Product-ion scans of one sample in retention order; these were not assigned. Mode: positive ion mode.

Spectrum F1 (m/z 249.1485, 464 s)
81.0700,6%;93.0699,8%;95.0855,11%;105.0699,6%;107.0855,12%;109.0648,9%;
109.1011,7%;111.0441,7%;113.0598,6%;119.0855,32%;121.0647,7%;121.1011,12%;
123.0804,20%;133.1012,11%;135.0804,7%;137.0960,23%;145.1012,8%;147.1167,9%;
149.0960,7%;151.0752,7%;157.1012,6%;161.0960,9%;161.1327,6%;171.1167,9%;
173.0960,10%;175.1118,8%;175.1480,7%;185.1323,8%;189.0908,8%;189.1272,15%;
191.1066,6%;203.1431,20%;207.1379,6%;213.1272,15%;231.1379,32%;249.1465,100%

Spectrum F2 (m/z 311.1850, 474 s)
81.0700,31%;93.0699,26%;95.0855,57%;97.0648,52%;99.0440,37%;99.0805,68%;
107.0855,61%;109.0648,44%;109.1012,64%;111.0440,34%;111.0804,35%;113.0596,39%;
119.0855,32%;121.1011,57%;123.0804,100%;123.1167,27%;125.0597,28%;125.0961,33%;
133.1012,26%;135.0804,36%;135.1167,26%;137.0961,44%;139.0753,35%;147.1169,26%;
149.0960,36%;149.1324,26%;153.0910,25%;159.1170,24%;165.0907,29%;195.1013,33%;
247.1695,26%;257.1539,30%;265.1799,85%;275.1641,47%;293.1744,55%;311.1830,100%

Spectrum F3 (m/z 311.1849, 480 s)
81.0700,36%;93.0700,35%;95.0855,63%;97.0648,78%;99.0440,60%;107.0855,67%;
109.0648,34%;109.1012,59%;111.0441,27%;111.0805,42%;113.0597,47%;119.0855,39%;
121.1012,55%;123.0804,100%;123.1167,28%;125.0597,26%;125.0961,31%;133.1012,30%;
135.0805,37%;135.1168,25%;137.0961,44%;139.0753,37%;145.1012,23%;147.1171,29%;
149.0961,25%;149.1325,29%;153.0910,24%;159.1168,23%;175.1117,23%;209.1169,23%;
233.1537,25%;247.1698,22%;265.1798,89%;275.1644,27%;293.1741,50%;311.1831,70%

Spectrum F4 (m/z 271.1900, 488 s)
81.0700,14%;83.0856,12%;85.0648,7%;93.0699,9%;95.0855,28%;97.0647,8%;
107.0855,20%;109.0648,10%;109.1012,37%;111.0804,10%;113.0597,9%;119.0855,18%;
121.1011,20%;123.0804,10%;123.1167,11%;125.0961,10%;133.1012,15%;135.1167,11%;
137.0960,9%;147.1168,10%;149.1325,31%;159.1169,8%;161.1324,9%;165.1639,9%;
175.1481,13%;183.1743,8%;189.1637,35%;193.1224,7%;193.1590,9%;199.1481,6%;
207.1744,19%;217.1587,14%;225.1851,23%;235.1694,26%;253.1801,14%;271.1884,100%

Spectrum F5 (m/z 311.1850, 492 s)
81.0700,34%;83.0856,26%;85.0648,45%;93.0699,34%;95.0855,64%;97.0648,89%;
99.0440,42%;107.0855,57%;109.0648,51%;109.1012,73%;111.0441,30%;111.0804,53%;
113.0597,69%;119.0854,32%;121.1011,58%;123.0804,100%;123.1167,30%;125.0596,25%;
125.0961,32%;129.0910,23%;133.1012,33%;135.0805,25%;135.1167,28%;137.0961,46%;
139.0752,23%;141.0912,21%;147.1167,26%;149.0961,27%;159.1168,26%;163.1116,23%;
179.1065,28%;234.9690,41%;275.1638,31%;275.2003,28%;293.1746,32%;311.1828,73%

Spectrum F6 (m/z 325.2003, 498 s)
81.0700,22%;93.0698,23%;95.0855,58%;97.0648,48%;99.0439,22%;107.0855,46%;
109.0648,35%;109.1012,58%;111.0441,18%;111.0804,30%;113.0597,36%;119.0855,28%;
121.1012,51%;123.0804,77%;123.1168,21%;125.0961,22%;127.0754,19%;133.1011,29%;
135.0804,18%;135.1167,28%;137.0960,35%;139.0753,25%;147.1166,21%;149.0960,20%;
151.1115,18%;159.1167,20%;161.1324,18%;163.1117,27%;179.1067,20%;261.1848,28%;
263.1980,24%;271.1691,24%;279.1954,24%;289.1796,41%;307.1897,46%;325.1983,100%

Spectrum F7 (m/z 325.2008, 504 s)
81.0700,24%;83.0857,19%;93.0699,25%;95.0855,55%;97.0648,41%;99.0440,31%;
107.0855,49%;109.0648,35%;109.1012,69%;111.0441,24%;111.0805,33%;113.0597,65%;
119.0855,30%;121.1012,61%;123.0804,100%;123.1168,23%;125.0961,22%;133.1012,35%;
135.0805,20%;135.1168,32%;137.0961,42%;139.0754,47%;147.1167,19%;149.0962,24%;
161.0962,22%;161.1324,19%;163.1117,28%;169.0863,22%;179.1066,32%;249.1487,21%;
261.1852,28%;279.1955,27%;289.1417,19%;289.1795,38%;307.1893,48%;325.1985,83%

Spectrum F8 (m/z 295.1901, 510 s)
81.0700,35%;83.0856,29%;93.0699,27%;95.0855,60%;97.0648,30%;99.0440,29%;
107.0855,61%;109.0648,56%;109.1012,85%;111.0441,22%;111.0804,38%;113.0596,23%;
119.0855,40%;121.1011,58%;123.0803,64%;123.1166,43%;125.0960,29%;133.1011,38%;
135.1167,32%;137.0596,37%;137.0960,55%;147.1167,32%;149.0960,24%;149.1325,36%;
151.1116,37%;159.1167,24%;161.0960,23%;173.1324,27%;179.1065,26%;217.1586,22%;
219.1380,21%;231.1743,27%;249.1846,45%;259.1694,50%;277.1795,88%;295.1885,100%

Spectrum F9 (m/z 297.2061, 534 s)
81.0700,32%;83.0857,19%;93.0699,19%;95.0855,65%;105.0699,15%;107.0856,48%;
109.0649,18%;109.1012,100%;111.0804,27%;113.0597,16%;119.0856,23%;121.1012,44%;
123.0805,34%;123.1168,58%;125.0961,35%;133.1012,25%;135.1168,34%;137.0961,38%;
137.1324,16%;139.0754,19%;147.1168,21%;149.1324,20%;151.1118,31%;155.1066,22%;
159.1168,16%;161.1325,20%;175.1481,31%;215.1796,17%;219.1743,15%;233.1902,27%;
237.1850,23%;243.1745,23%;251.2009,30%;261.1850,64%;279.1959,76%;297.2042,58%

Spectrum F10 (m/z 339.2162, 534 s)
81.0700,22%;83.0856,14%;85.0648,13%;93.0699,18%;95.0855,41%;97.0649,21%;
107.0855,38%;109.0649,27%;109.1012,51%;111.0440,19%;111.0804,21%;113.0597,24%;
119.0855,23%;121.1012,39%;123.0804,52%;123.1168,29%;125.0962,18%;133.1013,22%;
135.0806,14%;135.1169,22%;137.0960,29%;139.0755,14%;147.1169,22%;149.0960,14%;
149.1324,22%;151.1116,14%;175.1117,19%;177.1275,17%;275.2007,16%;277.2142,21%;
285.1849,14%;293.2112,16%;303.1956,27%;303.2316,13%;321.2055,27%;339.2144,100%

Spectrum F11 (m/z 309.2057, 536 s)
81.0700,18%;83.0856,14%;93.0699,18%;95.0855,44%;97.0647,17%;107.0855,34%;
109.0648,21%;109.1012,55%;111.0803,20%;113.0596,22%;119.0856,25%;121.1012,47%;
123.0804,68%;123.1167,23%;125.0959,15%;133.1012,22%;135.1167,23%;137.0960,33%;
139.0753,17%;145.1012,13%;147.1168,20%;151.1118,17%;159.1168,16%;161.1326,15%;
163.1118,21%;163.1480,14%;165.0910,16%;187.1482,16%;245.1897,13%;247.2031,27%;
251.1639,15%;263.2007,21%;267.1952,13%;273.1848,20%;291.1955,44%;309.2041,100%

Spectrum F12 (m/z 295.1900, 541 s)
81.0700,18%;83.0857,13%;93.0699,14%;95.0855,32%;97.0648,19%;99.0442,10%;
107.0855,34%;109.0648,19%;109.1012,53%;111.0804,13%;113.0596,11%;119.0855,19%;
121.1011,34%;123.0804,51%;123.1167,23%;125.0961,18%;133.1012,20%;135.0805,12%;
135.1166,20%;137.0961,27%;139.0753,11%;147.1169,11%;149.0234,100%;149.0961,15%;
149.1327,21%;159.1168,16%;161.1325,11%;165.0901,10%;173.1324,11%;179.1066,14%;
219.1382,17%;237.1466,26%;259.1693,22%;277.1799,21%;277.2159,12%;295.1883,64%

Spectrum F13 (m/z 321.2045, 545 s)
81.0700,6%;83.0857,3%;93.0698,4%;95.0855,10%;97.0648,4%;105.0698,4%;
107.0855,9%;109.0649,6%;109.1013,10%;111.0442,3%;111.0805,3%;119.0855,7%;
121.1012,10%;123.0803,10%;123.1169,4%;125.0960,4%;133.1010,5%;135.0806,4%;
135.1167,5%;137.0960,6%;147.1169,4%;149.0961,5%;149.1326,5%;159.1168,5%;
161.1322,4%;163.0753,4%;163.1117,5%;165.0907,4%;173.1328,4%;175.1115,4%;
177.1275,3%;179.1067,3%;285.1847,4%;303.1955,9%;303.2316,4%;321.2039,100%

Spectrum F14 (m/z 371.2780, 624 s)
81.0700,6%;83.0856,5%;85.0648,2%;93.0699,3%;95.0855,11%;97.0647,2%;
97.1011,4%;99.0805,2%;107.0855,6%;109.0648,2%;109.1012,14%;111.0805,3%;
111.1167,2%;113.0596,3%;119.0855,3%;121.1011,6%;123.0804,5%;123.1168,8%;
125.0961,3%;133.1010,3%;135.1168,5%;137.0960,3%;137.1325,3%;147.1167,3%;
149.1326,4%;151.1116,2%;151.1484,2%;161.1325,2%;163.1481,2%;165.1274,2%;
175.1483,2%;293.2467,3%;303.2316,6%;307.2625,2%;321.2417,2%;371.2769,100%

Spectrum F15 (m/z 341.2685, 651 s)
81.0700,16%;83.0856,10%;93.0698,8%;95.0854,27%;97.0648,5%;97.1011,9%;
107.0854,16%;109.1011,25%;111.0803,10%;111.1168,6%;119.0854,6%;121.1011,17%;
123.0803,6%;123.1167,12%;125.0960,6%;133.1011,6%;135.1167,16%;137.0960,10%;
137.1324,5%;147.1167,8%;149.1324,15%;151.1117,7%;159.1167,6%;161.1324,11%;
163.1479,9%;165.1273,12%;175.1482,6%;177.1273,6%;179.1429,15%;193.1586,6%;
255.2106,14%;263.2370,9%;273.2211,13%;291.2317,81%;327.2528,9%;341.2661,100%

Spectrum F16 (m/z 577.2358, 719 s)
85.0666,4%;283.2241,9%;311.2191,4%;419.2754,3%;447.3082,10%;449.3238,100%;
462.3311,2%;577.2376,23%

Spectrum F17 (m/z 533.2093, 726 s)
81.0700,3%;85.0649,13%;95.0855,3%;107.0856,3%;109.0647,4%;123.0804,3%;
125.0964,2%;149.0960,2%;163.0730,3%;167.1069,3%;189.0886,2%;405.2977,100%;
533.2097,31%

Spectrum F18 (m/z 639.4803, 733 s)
311.2933,3%;325.2342,5%;327.2509,5%;369.2612,100%;383.2764,16%;411.2718,7%;
581.4910,2%

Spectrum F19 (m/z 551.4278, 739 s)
76.0098,2%;90.9774,3%;123.0419,5%;195.9721,3%;235.1677,4%;235.9639,4%;
249.1834,4%;283.2250,5%;325.2346,30%;339.2508,6%;367.2436,3%;393.3043,4%;
436.9434,4%;451.3389,5%;504.9450,4%;535.8869,3%;551.4314,100%

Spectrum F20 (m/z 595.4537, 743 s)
279.1936,4%;283.2251,5%;293.2068,11%;311.2166,3%;325.2348,100%;335.2174,3%;
339.2509,19%;348.7909,3%;367.2438,11%;369.2615,5%;595.4586,21%

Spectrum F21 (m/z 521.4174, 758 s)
249.1823,34%;263.1981,100%;281.2078,8%;305.2079,14%;323.2199,6%;385.1773,41%;
453.1611,4%

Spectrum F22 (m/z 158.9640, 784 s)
77.0136,4%;90.9767,100%;100.0755,2%;109.0396,3%;118.0401,6%;132.0556,2%;
136.0504,10%

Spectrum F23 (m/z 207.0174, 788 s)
115.9641,100%;116.9718,8%;133.1013,2%;133.9746,46%;138.9799,2%;156.9906,11%;
165.1140,3%;165.9909,7%;184.0014,14%;207.0175,2%

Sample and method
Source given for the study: environmental samples
Mass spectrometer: Q Exactive
Sample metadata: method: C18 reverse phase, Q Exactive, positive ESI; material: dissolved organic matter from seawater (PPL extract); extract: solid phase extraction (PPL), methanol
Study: Lab ETNP 2017 and 2018
